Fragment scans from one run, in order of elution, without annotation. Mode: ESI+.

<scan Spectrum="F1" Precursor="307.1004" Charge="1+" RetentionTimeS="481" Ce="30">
<masses>307.0165 307.1002 307.1661 307.1833</masses>
<heights>0.008 1.000 0.006 0.007</heights>
</scan>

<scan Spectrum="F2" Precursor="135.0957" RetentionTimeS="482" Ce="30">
<masses>57.9740 90.0747 93.0739 117.0849 135.0957</masses>
<heights>0.010 0.016 1.000 0.024 0.678</heights>
</scan>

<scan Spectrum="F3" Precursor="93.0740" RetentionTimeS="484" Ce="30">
<masses>57.1415 64.0351 73.2441 73.4956 75.7219 81.4603 81.9387 83.8465 93.0740</masses>
<heights>0.534 0.588 0.648 0.578 0.623 0.653 0.562 0.675 1.000</heights>
</scan>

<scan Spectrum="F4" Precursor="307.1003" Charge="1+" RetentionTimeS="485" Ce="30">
<masses>307.0179 307.1002 307.1835</masses>
<heights>0.008 1.000 0.007</heights>
</scan>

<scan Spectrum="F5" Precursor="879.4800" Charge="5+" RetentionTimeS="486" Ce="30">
<masses>724.0589 785.0996 785.4335 785.7656 818.1226 818.4561 818.7899 822.4290 893.4689 917.5128 966.1951 966.5296 966.8636 980.4985 981.5014 988.0442 988.5439 1015.5511 1095.2594 1226.6858 1227.1808 1237.6356</masses>
<heights>0.363 0.353 0.694 0.359 0.352 0.594 0.365 0.403 0.359 0.417 0.358 0.591 0.493 1.000 0.435 0.398 0.456 0.450 0.343 0.346 0.479 0.370</heights>
</scan>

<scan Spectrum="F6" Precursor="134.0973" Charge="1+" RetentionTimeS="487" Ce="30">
<masses>88.0919 134.0973</masses>
<heights>1.000 0.482</heights>
</scan>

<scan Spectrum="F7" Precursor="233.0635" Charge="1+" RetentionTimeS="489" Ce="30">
<masses>88.0395 146.0602 233.0636</masses>
<heights>0.031 0.288 1.000</heights>
</scan>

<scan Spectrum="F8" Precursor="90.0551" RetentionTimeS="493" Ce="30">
<masses>72.0809 90.0550</masses>
<heights>1.000 0.866</heights>
</scan>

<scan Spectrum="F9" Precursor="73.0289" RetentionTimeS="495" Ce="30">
<masses>55.0546 56.0579 62.1735 68.0285</masses>
<heights>0.951 1.000 0.755 0.771</heights>
</scan>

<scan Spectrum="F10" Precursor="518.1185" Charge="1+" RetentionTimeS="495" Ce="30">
<masses>90.0011 146.0635 159.0655 518.1163</masses>
<heights>0.023 1.000 0.012 0.041</heights>
</scan>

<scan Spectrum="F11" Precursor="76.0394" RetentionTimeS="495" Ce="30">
<masses>62.2816 76.0394</masses>
<heights>0.024 1.000</heights>
</scan>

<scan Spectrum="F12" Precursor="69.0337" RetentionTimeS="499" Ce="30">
<masses>53.0026 69.0337</masses>
<heights>0.038 1.000</heights>
</scan>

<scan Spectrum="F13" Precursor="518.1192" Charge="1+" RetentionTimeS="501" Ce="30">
<masses>55.0546 90.0009 144.9777 146.0636 518.1202</masses>
<heights>0.017 0.018 0.012 1.000 0.023</heights>
</scan>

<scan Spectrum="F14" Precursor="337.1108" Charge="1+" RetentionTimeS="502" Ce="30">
<masses>337.0148 337.0343 337.1107 337.1869 337.2060</masses>
<heights>0.008 0.006 1.000 0.006 0.006</heights>
</scan>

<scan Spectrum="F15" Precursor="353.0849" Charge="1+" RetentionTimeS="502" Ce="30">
<masses>353.0847</masses>
<heights>1.000</heights>
</scan>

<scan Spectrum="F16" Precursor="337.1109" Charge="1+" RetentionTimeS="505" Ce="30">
<masses>337.0143 337.1107 337.1866 337.2057</masses>
<heights>0.007 1.000 0.006 0.006</heights>
</scan>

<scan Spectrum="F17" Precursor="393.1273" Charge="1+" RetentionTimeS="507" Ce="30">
<masses>84.0445 101.0712 130.0500 147.0765</masses>
<heights>0.151 0.038 0.644 1.000</heights>
</scan>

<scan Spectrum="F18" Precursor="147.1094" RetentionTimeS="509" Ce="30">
<masses>84.0446 101.0710 102.0552 130.0500</masses>
<heights>1.000 0.094 0.039 0.913</heights>
</scan>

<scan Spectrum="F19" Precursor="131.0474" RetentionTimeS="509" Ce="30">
<masses>84.0446 85.0478 86.0319 103.0588</masses>
<heights>0.268 1.000 0.053 0.028</heights>
</scan>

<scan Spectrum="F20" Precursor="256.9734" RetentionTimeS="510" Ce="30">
<masses>124.0390 149.0115 156.0847 254.1711</masses>
<heights>1.000 0.559 0.871 0.592</heights>
</scan>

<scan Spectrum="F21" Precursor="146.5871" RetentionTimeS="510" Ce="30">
<masses>53.2002 65.1367 68.4283 84.0445 101.5696 129.5310 130.0499</masses>
<heights>0.029 0.035 0.034 1.000 0.029 0.034 0.917</heights>
</scan>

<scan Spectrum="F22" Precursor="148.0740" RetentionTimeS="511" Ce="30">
<masses>66.8911 84.0445 85.0478 102.0743 130.0498 131.0536</masses>
<heights>0.019 0.312 0.850 0.050 0.044 1.000</heights>
</scan>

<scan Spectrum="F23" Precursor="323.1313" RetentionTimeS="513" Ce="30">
<masses>63.0981 65.7372 100.7562 106.9821 127.2530 130.0502 147.0765 217.5385 316.4470</masses>
<heights>0.170 0.151 0.173 0.171 0.185 0.655 1.000 0.636 0.182</heights>
</scan>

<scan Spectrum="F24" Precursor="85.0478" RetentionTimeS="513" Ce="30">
<masses>56.0499 57.0533 85.0478</masses>
<heights>0.114 0.375 1.000</heights>
</scan>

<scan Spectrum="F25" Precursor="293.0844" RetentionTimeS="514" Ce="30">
<masses>293.0845 293.1611</masses>
<heights>1.000 0.006</heights>
</scan>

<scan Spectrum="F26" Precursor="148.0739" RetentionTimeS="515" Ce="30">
<masses>84.0445 85.0477 92.0062 102.0748 130.0501 131.0535</masses>
<heights>0.345 0.852 0.026 0.044 0.046 1.000</heights>
</scan>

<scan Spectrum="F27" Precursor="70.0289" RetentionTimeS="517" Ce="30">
<masses>53.0026 70.0289</masses>
<heights>0.018 1.000</heights>
</scan>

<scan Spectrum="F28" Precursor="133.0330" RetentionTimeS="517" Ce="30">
<masses>74.0238 87.0555 88.0393 116.0341</masses>
<heights>1.000 0.653 0.137 0.104</heights>
</scan>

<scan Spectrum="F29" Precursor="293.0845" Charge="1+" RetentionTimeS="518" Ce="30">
<masses>215.1129 293.0845</masses>
<heights>0.008 1.000</heights>
</scan>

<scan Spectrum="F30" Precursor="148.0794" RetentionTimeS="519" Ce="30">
<masses>84.0445 85.0284 102.0551 130.0500</masses>
<heights>1.000 0.016 0.328 0.295</heights>
</scan>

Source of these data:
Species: Arabidopsis thaliana
MS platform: Thermo Q Exactive HF hybrid Orbitrap
This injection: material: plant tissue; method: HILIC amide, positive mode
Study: Arabidopsis Nit1 knockout metabolomics
Accession: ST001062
